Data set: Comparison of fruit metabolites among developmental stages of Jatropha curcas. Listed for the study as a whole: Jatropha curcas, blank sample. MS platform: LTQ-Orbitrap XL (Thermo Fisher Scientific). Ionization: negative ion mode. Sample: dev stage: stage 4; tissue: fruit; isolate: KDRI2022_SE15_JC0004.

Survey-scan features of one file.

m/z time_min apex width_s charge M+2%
495.113 18.40 9.5e4 12 - -
869.036 18.40 9.2e4 15 - -
1061.290 18.40 9.0e4 12 1 -
631.223 18.40 8.6e4 7 - -
919.248 18.40 8.0e4 8 - -
900.067 18.40 8.0e4 9 - -
433.040 18.40 7.4e4 31 - -
1203.295 18.43 6.7e5 8 1 26
465.103 18.43 3.6e5 14 1 -
337.084 18.43 3.0e5 10 - -
461.035 18.43 1.2e5 22 - -
831.178 18.46 6.8e5 8 2 -
557.061 18.46 5.4e5 14 1 68
447.150 18.46 5.2e5 12 1 -
739.244 18.46 4.5e5 8 1 -
1167.418 18.46 3.7e5 12 1 16
1013.290 18.46 3.5e5 8 1 -
675.693 18.46 3.4e5 8 - -
119.050 18.46 2.7e5 12 - -
770.193 18.46 2.5e5 7 2 -
697.173 18.46 2.4e5 8 1 -
803.202 18.46 2.2e5 10 1 -
400.088 18.46 2.1e5 14 - -
713.147 18.46 2.0e5 8 - -
427.087 18.46 1.9e5 12 - -
951.486 18.46 1.7e5 12 1 -
939.243 18.46 1.6e5 7 2 -
435.059 18.46 1.5e5 10 - -
1325.265 18.46 1.5e5 7 1 -
373.069 18.46 1.3e5 14 - -
999.179 18.46 1.3e5 19 1 -
1169.276 18.46 1.2e5 7 2 -
1156.217 18.46 1.1e5 7 - -
484.074 18.46 1.1e5 12 - -
913.129 18.46 1.0e5 8 2 -
471.113 18.46 1.0e5 14 - -
1095.230 18.46 9.5e4 7 2 -
1108.794 18.46 9.4e4 7 - -
173.045 18.49 4.3e5 12 - -
1000.228 18.49 4.1e5 8 2 -
675.209 18.49 2.8e5 8 - -
493.079 18.49 2.2e5 12 2 -
987.667 18.49 1.7e5 8 - -
383.097 18.49 1.4e5 10 - -
337.080 18.49 1.2e5 14 - -
405.079 18.49 1.0e5 14 - -
517.155 18.52 3.0e5 14 1 -
337.101 18.52 2.4e5 14 - -
1437.777 18.52 2.2e5 14 1 35
337.104 18.52 1.5e5 10 - -
421.053 18.52 1.3e5 14 - -
337.075 18.52 9.0e4 10 - -
652.075 18.52 8.8e4 14 - -
654.041 18.54 3.0e5 9 2 -
998.175 18.54 2.3e5 21 - -
745.175 18.54 1.8e5 7 2 -
685.044 18.54 1.6e5 19 1 -
914.225 18.54 1.2e5 7 1 -
947.244 18.54 1.2e5 7 1 -
823.090 18.54 1.0e5 5 - -
451.051 18.54 1.0e5 26 - -
378.993 18.54 8.3e4 17 - -
649.154 18.57 2.2e5 9 2 -
597.181 18.57 1.7e5 9 - -
273.043 18.57 1.7e5 9 - -
305.077 18.60 5.2e5 9 1 -
609.144 18.60 5.1e5 10 1 -
457.134 18.60 2.9e5 9 - -
950.088 18.60 2.4e5 12 - -
485.176 18.60 2.3e5 9 - -
937.217 18.60 1.1e5 15 2 -
505.134 18.60 8.8e4 7 - -
643.185 18.60 7.5e4 9 - -
720.157 18.63 3.2e5 12 2 -
385.113 18.63 2.8e5 9 - -
793.186 18.63 7.8e4 9 2 -
497.129 18.66 3.3e5 10 1 -
655.150 18.66 3.0e5 10 1 -
734.221 18.66 1.7e5 7 - -
697.233 18.66 1.5e5 7 - -
775.087 18.66 1.5e5 19 2 -
1147.690 18.66 1.5e5 48 1 -
962.496 18.66 1.4e5 23 1 -
785.096 18.66 1.1e5 18 - -
605.082 18.66 1.0e5 7 - -
373.113 18.66 1.0e5 14 - -
223.061 18.66 9.3e4 7 - -
958.253 18.66 7.5e4 9 - -
438.930 18.69 3.8e5 24 - -
304.112 18.69 2.0e5 36 1 -
1179.431 18.69 2.0e5 44 - -
267.087 18.69 1.6e5 9 - -
451.217 18.69 1.4e5 26 - -
451.123 18.69 1.3e5 9 - -
863.103 18.69 1.3e5 11 2 -
833.357 18.69 1.2e5 26 - -
647.051 18.69 1.1e5 9 - -
800.232 18.69 8.3e4 7 - -
401.021 18.69 7.3e4 31 - -
402.118 18.72 3.5e5 11 1 -
